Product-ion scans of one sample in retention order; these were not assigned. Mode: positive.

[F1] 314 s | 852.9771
m/z, Relative intensity
380.204, 4
398.171, 24
399.185, 7
560.316, 4
561.308, 2
706.458, 100
707.392, 44
708.425, 11

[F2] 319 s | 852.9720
m/z, Relative intensity
398.159, 26
399.148, 6
560.277, 6
706.405, 100
707.430, 38
708.418, 11

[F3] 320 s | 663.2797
m/z, Relative intensity
337.991, 12
342.905, 35
343.899, 6
344.818, 6
380.085, 8
456.853, 8
457.828, 7
458.866, 25
468.884, 12
470.889, 6
472.909, 7
473.928, 17
485.882, 34
486.890, 100
487.965, 60
488.952, 29
489.910, 7
495.136, 21
496.345, 13
502.864, 8
503.955, 19
551.186, 32
551.364, 16
552.218, 6
574.959, 8
603.087, 6
607.171, 42
607.476, 11
608.251, 9
615.038, 22
616.902, 10
633.100, 6
642.969, 59
643.936, 22
645.072, 29
646.042, 9

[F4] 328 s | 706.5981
m/z, Relative intensity
300.053, 52
300.374, 25
318.990, 27
326.866, 28
333.990, 38
390.991, 51
404.714, 67
425.865, 24
439.745, 32
468.866, 23
477.802, 24
499.898, 48
560.339, 77
561.251, 29
562.250, 36
576.054, 24
600.147, 21
605.873, 24
643.428, 35
647.090, 33
650.022, 65
656.172, 25
656.337, 22
658.872, 53
660.147, 20
662.055, 23
664.147, 34
664.929, 42
669.742, 31
686.230, 48
686.778, 24
686.962, 19
687.206, 43
688.224, 100
688.741, 26
689.367, 37

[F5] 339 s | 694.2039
m/z, Relative intensity
325.723, 48
331.710, 45
333.026, 32
333.863, 45
336.005, 32
372.975, 21
384.926, 25
387.734, 45
403.963, 25
413.803, 35
418.834, 31
425.928, 23
453.897, 26
455.838, 22
457.053, 22
526.898, 37
538.807, 30
547.837, 22
553.303, 30
563.939, 43
565.034, 39
572.178, 23
598.119, 27
604.778, 20
621.803, 28
630.616, 23
651.521, 33
658.429, 33
659.082, 25
662.159, 26
674.243, 100
674.996, 53
675.163, 26
676.982, 47
677.447, 23
678.835, 54

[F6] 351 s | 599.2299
m/z, Relative intensity
293.834, 3
320.990, 2
326.834, 2
338.881, 3
379.774, 3
486.834, 2
527.025, 3
544.847, 4
545.826, 3
550.868, 2
552.978, 3
557.210, 2
560.900, 8
561.922, 3
563.012, 36
564.004, 4
578.716, 4
578.968, 3
579.330, 2
580.035, 5
580.568, 3
581.022, 100
581.661, 7
582.012, 29

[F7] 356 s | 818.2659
m/z, Relative intensity
327.897, 30
359.827, 23
417.859, 20
418.760, 22
419.751, 29
447.835, 19
459.303, 18
481.067, 64
576.679, 21
581.014, 20
593.984, 25
594.963, 99
603.869, 26
621.772, 22
623.558, 24
624.834, 17
641.908, 88
642.850, 27
682.931, 22
691.085, 26
717.714, 22
743.862, 18
753.907, 32
755.165, 18
778.098, 19
782.033, 85
782.917, 21
785.928, 19
788.985, 43
789.933, 22
797.522, 18
798.151, 62
799.314, 28
799.927, 76
800.928, 100
803.097, 23

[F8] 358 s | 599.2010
m/z, Relative intensity
202.959, 9
206.990, 10
244.834, 8
262.990, 8
265.241, 12
272.882, 100
292.967, 10
308.960, 12
331.960, 9
359.691, 16
368.898, 12
374.948, 19
427.741, 8
435.763, 10
484.162, 8
493.803, 12
494.811, 13
499.057, 11
506.929, 8
516.991, 8
524.960, 13
532.741, 18
536.837, 9
537.992, 10
540.115, 11
542.995, 16
544.945, 11
545.176, 8
563.017, 58
563.990, 22
569.821, 44
579.047, 16
580.257, 25
581.037, 66
582.866, 9
597.623, 14

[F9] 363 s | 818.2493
m/z, Relative intensity
274.834, 31
301.803, 18
350.897, 17
400.461, 18
401.836, 19
438.990, 19
461.522, 17
470.098, 26
471.740, 26
497.115, 18
499.960, 32
500.897, 19
534.057, 32
556.930, 26
572.905, 35
586.490, 19
590.709, 26
606.959, 33
627.866, 17
636.084, 25
658.210, 23
671.210, 17
689.335, 20
726.936, 18
738.986, 24
755.371, 24
771.084, 24
772.834, 20
778.053, 33
780.197, 31
781.239, 30
785.297, 27
797.911, 68
798.124, 27
799.128, 100
800.421, 27

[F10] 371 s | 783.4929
m/z, Relative intensity
307.851, 10
318.902, 6
325.926, 7
334.035, 9
335.958, 16
336.913, 9
337.927, 17
351.952, 10
353.935, 9
363.995, 8
371.969, 6
379.945, 18
381.952, 51
382.891, 9
397.979, 32
398.971, 7
405.968, 6
583.294, 6
662.220, 34
663.226, 11
680.231, 27
681.155, 14
706.177, 49
706.350, 7
707.174, 11
709.269, 8
722.266, 7
724.199, 100
725.310, 18
740.247, 7
742.220, 56
743.227, 7
763.155, 11
764.235, 9
765.265, 22
765.890, 6

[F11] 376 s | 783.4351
m/z, Relative intensity
244.990, 31
322.928, 34
352.834, 32
353.897, 26
374.929, 40
397.932, 44
402.961, 64
431.147, 35
445.928, 43
504.843, 30
541.115, 29
589.084, 32
631.887, 33
636.335, 35
642.149, 29
652.685, 40
670.024, 35
677.050, 31
697.084, 44
709.164, 45
719.332, 46
721.185, 32
722.084, 26
727.897, 41
737.209, 30
738.366, 40
741.490, 27
742.196, 76
745.116, 26
751.347, 46
754.928, 40
763.086, 28
763.423, 51
764.248, 100
765.399, 39
767.553, 40

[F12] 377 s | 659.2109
m/z, Relative intensity
305.821, 3
346.807, 2
498.106, 2
499.162, 3
562.986, 4
564.772, 2
581.035, 8
581.670, 2
582.079, 4
597.360, 5
611.184, 2
615.182, 8
623.191, 23
624.188, 9
640.029, 2
641.249, 100
642.210, 23

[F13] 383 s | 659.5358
m/z, Relative intensity
287.964, 3
305.912, 2
353.983, 3
480.106, 2
554.157, 2
597.158, 3
615.316, 4
623.258, 16
624.224, 8
641.205, 100
642.224, 26

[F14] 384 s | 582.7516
m/z, Relative intensity
207.014, 6
277.900, 3
303.052, 4
330.912, 3
333.978, 4
335.967, 7
362.822, 5
380.867, 5
383.834, 3
394.836, 3
404.834, 5
421.801, 3
423.072, 3
440.889, 4
486.002, 4
498.913, 5
500.975, 4
505.022, 3
508.869, 5
511.001, 9
511.997, 5
518.999, 5
527.038, 15
528.980, 19
530.008, 8
534.961, 11
535.984, 4
544.974, 25
546.103, 3
546.973, 42
547.660, 4
547.998, 10
563.015, 37
563.957, 13
565.036, 100
566.021, 14

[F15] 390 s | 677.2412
m/z, Relative intensity
227.041, 6
231.985, 6
265.947, 19
293.966, 93
294.987, 14
299.924, 19
301.013, 4
311.021, 14
311.971, 18
328.746, 4
328.986, 17
329.174, 5
330.012, 5
332.948, 4
347.167, 3
356.897, 5
375.982, 8
382.928, 4
383.928, 5
411.008, 100
411.947, 28
412.357, 3
428.923, 5
512.400, 4
524.991, 4
595.123, 32
595.841, 3
596.113, 5
613.115, 5
639.628, 4
640.369, 6
657.047, 13
658.266, 8
658.917, 7
659.091, 6
659.361, 4

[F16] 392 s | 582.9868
m/z, Relative intensity
215.991, 10
333.835, 8
334.959, 8
336.079, 10
356.952, 12
384.875, 7
386.150, 17
440.803, 9
454.928, 10
458.938, 10
488.960, 9
500.927, 8
501.177, 18
510.966, 10
523.713, 10
526.068, 9
526.943, 13
527.112, 8
528.964, 20
529.909, 10
535.004, 7
536.959, 9
539.178, 9
545.021, 31
546.398, 8
546.949, 43
547.292, 8
548.020, 11
562.465, 10
562.997, 72
563.337, 8
564.119, 22
565.044, 100
565.931, 20
566.351, 14
566.865, 8

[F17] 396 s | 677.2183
m/z, Relative intensity
208.960, 18
265.835, 21
290.991, 18
293.925, 100
294.955, 34
301.928, 20
312.928, 26
328.945, 18
330.940, 24
333.967, 28
337.896, 23
342.960, 19
345.884, 51
346.936, 34
347.991, 21
410.950, 84
501.990, 20
503.007, 63
531.049, 32
549.051, 26
569.022, 20
595.177, 27
596.032, 25
601.022, 18
613.104, 20
616.712, 17
626.115, 18
626.401, 24
640.307, 21
654.304, 26
658.171, 30
658.958, 56
659.184, 32
659.843, 19
666.647, 27
672.398, 22

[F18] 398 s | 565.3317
m/z, Relative intensity
307.240, 8
309.959, 13
315.865, 6
336.875, 12
355.960, 11
357.116, 10
357.965, 8
388.928, 8
394.976, 7
414.928, 8
430.866, 9
440.891, 9
475.022, 6
479.553, 8
490.136, 13
492.928, 8
498.934, 15
500.970, 12
501.959, 11
504.731, 22
505.150, 9
510.806, 10
527.022, 10
527.381, 8
528.971, 88
529.881, 26
530.107, 8
536.050, 16
537.805, 11
539.740, 11
540.928, 6
544.836, 24
545.101, 25
546.035, 10
547.039, 100
562.056, 6

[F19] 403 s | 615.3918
m/z, Relative intensity
269.740, 7
278.865, 8
337.973, 10
338.956, 16
354.802, 11
358.398, 10
363.053, 7
375.034, 16
375.835, 11
391.002, 9
406.810, 7
409.078, 12
442.897, 11
463.116, 8
480.897, 10
502.886, 33
518.916, 8
537.991, 12
551.021, 8
557.022, 9
560.962, 13
562.899, 7
577.854, 7
578.996, 35
579.619, 11
587.428, 8
595.959, 15
596.116, 8
596.386, 12
596.682, 7
597.005, 100
597.775, 7
598.070, 19
599.758, 14
604.522, 13
613.223, 12

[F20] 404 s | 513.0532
m/z, Relative intensity
210.022, 6
229.147, 6
232.000, 4
306.709, 9
315.240, 8
316.863, 8
318.833, 4
323.928, 12
329.898, 9
332.959, 13
339.022, 9
340.897, 11
346.959, 5
348.802, 5
351.052, 5
368.803, 10
385.173, 5
387.004, 100
387.981, 23
414.022, 9
428.053, 6
430.782, 10
439.831, 16
447.866, 8
452.802, 3
455.084, 33
466.833, 9
475.085, 13
475.992, 9
483.866, 9
486.273, 5
492.899, 11
493.462, 5
493.716, 6
494.937, 15
495.798, 9

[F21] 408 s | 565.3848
m/z, Relative intensity
217.028, 6
244.923, 6
263.151, 5
285.709, 5
307.085, 5
334.959, 5
340.991, 4
342.959, 6
360.866, 4
363.002, 13
378.885, 19
396.928, 7
398.899, 21
405.874, 6
406.879, 6
438.741, 6
440.823, 5
477.929, 4
483.036, 5
498.835, 6
499.866, 5
504.201, 4
510.993, 13
519.054, 9
519.978, 5
526.967, 5
528.993, 72
529.958, 25
531.211, 4
538.711, 6
544.309, 6
544.888, 25
545.748, 8
547.002, 100
548.011, 20
563.180, 9

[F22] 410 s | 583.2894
m/z, Relative intensity
233.959, 2
308.804, 2
310.931, 3
338.886, 6
358.931, 9
362.959, 2
404.843, 4
424.851, 5
492.968, 2
498.895, 2
508.984, 3
509.936, 2
510.966, 8
511.906, 7
517.051, 7
518.051, 4
528.959, 70
529.410, 4
530.039, 20
537.834, 3
538.212, 2
541.888, 3
542.281, 3
544.964, 26
545.956, 4
546.991, 89
547.439, 3
547.967, 15
560.400, 2
563.019, 42
564.093, 9
565.052, 100
566.061, 28
566.624, 7
567.042, 32
570.131, 3

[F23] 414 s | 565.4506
m/z, Relative intensity
240.990, 11
309.014, 11
326.959, 9
338.805, 10
358.920, 8
378.990, 12
399.022, 17
420.866, 10
422.178, 12
424.366, 15
459.991, 8
482.959, 11
484.897, 8
493.056, 14
498.966, 23
501.053, 7
512.990, 17
514.106, 9
517.054, 8
518.003, 11
529.046, 39
530.034, 25
531.029, 36
537.619, 10
539.553, 10
541.990, 7
544.935, 21
546.156, 19
547.026, 100
547.184, 25
547.928, 8
548.086, 13
549.015, 34
551.178, 7
562.157, 15
563.232, 12

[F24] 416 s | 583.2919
m/z, Relative intensity
177.022, 2
334.097, 2
375.010, 3
406.042, 3
423.835, 3
424.893, 23
426.007, 4
440.801, 2
498.989, 9
500.043, 2
500.922, 4
501.984, 5
510.967, 4
518.975, 4
527.649, 2
529.005, 100
530.019, 32
534.969, 2
536.982, 2
540.838, 4
546.072, 2
546.419, 4
546.994, 89
548.015, 35
563.020, 15
564.055, 7
565.016, 86
566.012, 18
568.124, 2

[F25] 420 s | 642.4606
m/z, Relative intensity
277.988, 2
318.033, 2
329.984, 6
343.982, 2
345.954, 14
346.959, 5
347.954, 100
348.962, 25
349.963, 7
571.062, 3
624.237, 5
625.121, 2

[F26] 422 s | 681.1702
m/z, Relative intensity
224.792, 4
302.991, 4
313.834, 3
335.038, 7
347.959, 7
348.895, 11
349.095, 4
349.957, 6
350.943, 84
351.907, 8
354.869, 7
369.005, 6
390.116, 4
399.884, 3
400.937, 3
424.870, 5
445.897, 4
552.116, 4
609.132, 4
610.711, 3
624.949, 5
625.232, 4
625.945, 4
627.210, 3
636.022, 4
642.336, 9
643.256, 100
644.299, 55
644.816, 17
645.221, 50
657.272, 4
661.257, 19
662.174, 9
662.457, 6
663.321, 12
664.255, 8

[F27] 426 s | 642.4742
m/z, Relative intensity
177.928, 24
195.987, 43
212.178, 26
229.991, 33
255.022, 29
290.959, 42
306.928, 28
316.897, 31
347.957, 57
348.866, 24
359.834, 39
364.834, 40
375.054, 34
410.865, 42
420.772, 47
447.971, 73
467.053, 30
508.992, 38
541.803, 31
542.121, 26
557.022, 26
557.991, 26
568.241, 23
575.678, 38
595.084, 49
598.990, 23
599.306, 28
603.952, 25
606.984, 36
622.068, 61
622.372, 49
622.971, 52
623.409, 87
624.178, 35
625.252, 100
640.178, 41

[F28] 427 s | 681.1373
m/z, Relative intensity
294.753, 11
334.003, 36
341.834, 10
364.821, 11
367.053, 10
382.090, 11
400.158, 14
487.897, 12
502.084, 12
535.116, 13
541.959, 10
556.428, 18
562.101, 13
571.869, 12
592.117, 19
598.179, 17
599.101, 10
600.023, 15
608.678, 11
609.215, 26
617.942, 53
622.335, 11
627.430, 12
635.974, 26
638.036, 100
638.974, 55
639.982, 22
643.104, 35
653.934, 55
655.836, 10
661.242, 19
662.160, 13
662.472, 23
662.849, 11
663.170, 13
667.365, 10

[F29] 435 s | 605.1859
m/z, Relative intensity
176.990, 7
265.835, 9
345.836, 7
351.834, 15
365.709, 11
384.751, 11
399.834, 9
403.022, 14
434.866, 7
438.916, 25
454.976, 28
464.869, 7
499.898, 7
510.022, 10
523.055, 15
524.865, 8
530.992, 10
540.990, 79
542.009, 28
543.035, 14
543.774, 20
551.084, 22
552.053, 11
558.970, 48
559.190, 17
559.969, 12
562.861, 7
565.897, 14
566.955, 9
569.035, 40
569.990, 8
585.272, 7
586.646, 10
587.016, 100
587.942, 32
588.151, 8

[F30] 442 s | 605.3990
m/z, Relative intensity
195.894, 4
227.022, 3
269.897, 3
330.905, 4
364.775, 7
390.896, 6
392.898, 3
398.959, 3
422.808, 7
438.974, 13
454.878, 11
462.867, 3
480.882, 18
482.876, 4
496.898, 3
540.986, 67
541.966, 10
542.134, 5
543.026, 5
545.197, 3
551.094, 10
551.920, 3
559.047, 74
560.065, 25
561.182, 3
563.586, 4
563.964, 3
567.990, 4
569.056, 23
569.966, 7
573.253, 5
583.899, 3
585.159, 3
587.013, 100
588.030, 22
589.142, 6

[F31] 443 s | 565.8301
m/z, Relative intensity
256.922, 6
272.869, 5
308.985, 2
359.009, 3
405.014, 2
484.957, 7
503.002, 5
510.929, 6
511.116, 3
511.991, 6
513.008, 10
529.008, 59
530.024, 13
530.980, 32
547.026, 89
548.010, 24
549.024, 100

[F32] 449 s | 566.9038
m/z, Relative intensity
256.928, 3
292.953, 3
513.023, 6
531.028, 36
532.033, 10
547.051, 4
549.044, 100
550.021, 17

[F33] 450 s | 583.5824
m/z, Relative intensity
328.949, 3
340.947, 3
353.960, 3
358.854, 4
359.074, 4
379.803, 3
403.928, 3
418.920, 3
421.897, 4
448.038, 4
471.928, 3
490.959, 3
499.553, 3
500.968, 5
510.967, 8
527.147, 4
528.952, 29
530.014, 18
539.179, 3
545.079, 3
546.976, 76
548.017, 32
548.993, 29
549.152, 3
550.184, 5
554.522, 2
562.973, 9
564.206, 8
564.708, 7
565.039, 100
566.050, 26
566.325, 4
567.087, 18
567.700, 3
568.179, 3
573.397, 3

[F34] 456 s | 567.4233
m/z, Relative intensity
529.064, 3
531.026, 22
532.013, 10
546.998, 6
549.009, 100
550.013, 25

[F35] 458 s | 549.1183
m/z, Relative intensity
202.053, 4
296.866, 2
316.983, 4
351.866, 4
359.053, 3
361.803, 4
362.864, 2
384.834, 2
402.865, 5
457.019, 2
461.005, 3
464.928, 2
475.927, 3
484.928, 2
488.948, 10
489.934, 2
503.051, 12
504.063, 3
507.119, 3
510.740, 5
510.993, 4
512.918, 8
513.923, 5
522.085, 3
528.815, 6
529.035, 2
530.967, 100
532.010, 44

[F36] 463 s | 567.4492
m/z, Relative intensity
513.025, 8
514.050, 3
531.006, 69
531.979, 30
549.029, 100
550.006, 34

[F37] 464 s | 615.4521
m/z, Relative intensity
198.014, 2
199.125, 3
266.865, 2
268.927, 4
269.929, 9
287.975, 18
288.836, 2
299.897, 2
305.902, 8
306.956, 3
309.983, 4
327.940, 5
334.147, 2
357.835, 2
397.110, 5
398.928, 3
410.991, 4
453.993, 5
454.968, 3
466.165, 5
470.007, 4
479.960, 2
508.866, 3
510.003, 3
518.929, 3
523.163, 4
570.101, 2
571.151, 27
572.152, 10
577.239, 3
579.043, 3
591.193, 2
594.531, 3
595.264, 7
597.169, 100
598.174, 30

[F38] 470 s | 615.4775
m/z, Relative intensity
197.991, 4
198.897, 5
305.115, 5
305.944, 21
333.958, 15
338.038, 5
351.085, 4
378.986, 4
381.060, 10
397.038, 6
465.055, 7
466.041, 15
480.331, 5
484.116, 5
487.146, 6
496.053, 9
500.791, 4
502.160, 6
510.087, 8
543.995, 5
550.113, 9
568.022, 4
568.247, 4
569.210, 5
570.286, 4
571.150, 31
571.982, 4
572.205, 6
573.116, 5
578.065, 6
593.791, 5
595.110, 7
595.673, 4
596.167, 10
597.223, 100
598.202, 34

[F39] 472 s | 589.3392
m/z, Relative intensity
215.959, 14
328.959, 11
330.803, 13
331.951, 24
333.991, 23
336.928, 11
352.880, 12
353.865, 10
373.209, 11
375.336, 17
375.959, 30
382.928, 15
405.959, 21
422.851, 26
431.741, 32
433.961, 15
439.868, 12
448.887, 55
458.897, 25
464.861, 45
481.898, 15
500.808, 16
505.034, 20
506.973, 26
512.960, 22
525.678, 15
527.925, 11
528.118, 24
546.866, 24
550.960, 18
551.400, 13
557.835, 10
561.990, 10
569.188, 28
570.117, 37
571.041, 100

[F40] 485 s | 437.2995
m/z, Relative intensity
229.021, 4
231.209, 9
235.053, 6
242.995, 8
287.990, 9
302.933, 100
303.805, 13
304.121, 10
355.998, 29
376.985, 17
378.959, 14
395.929, 9
406.866, 10
417.939, 10
419.084, 6
420.023, 11

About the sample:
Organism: Fungi
Acquired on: amaZon X
Study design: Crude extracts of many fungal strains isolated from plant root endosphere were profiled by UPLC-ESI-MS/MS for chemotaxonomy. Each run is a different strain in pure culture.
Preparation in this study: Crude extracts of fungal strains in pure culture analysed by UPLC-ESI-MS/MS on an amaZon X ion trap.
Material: crude extract of pure fungal culture
Setting: root endosphere isolate
Method: UPLC-ESI-MS/MS, amaZon X
Title: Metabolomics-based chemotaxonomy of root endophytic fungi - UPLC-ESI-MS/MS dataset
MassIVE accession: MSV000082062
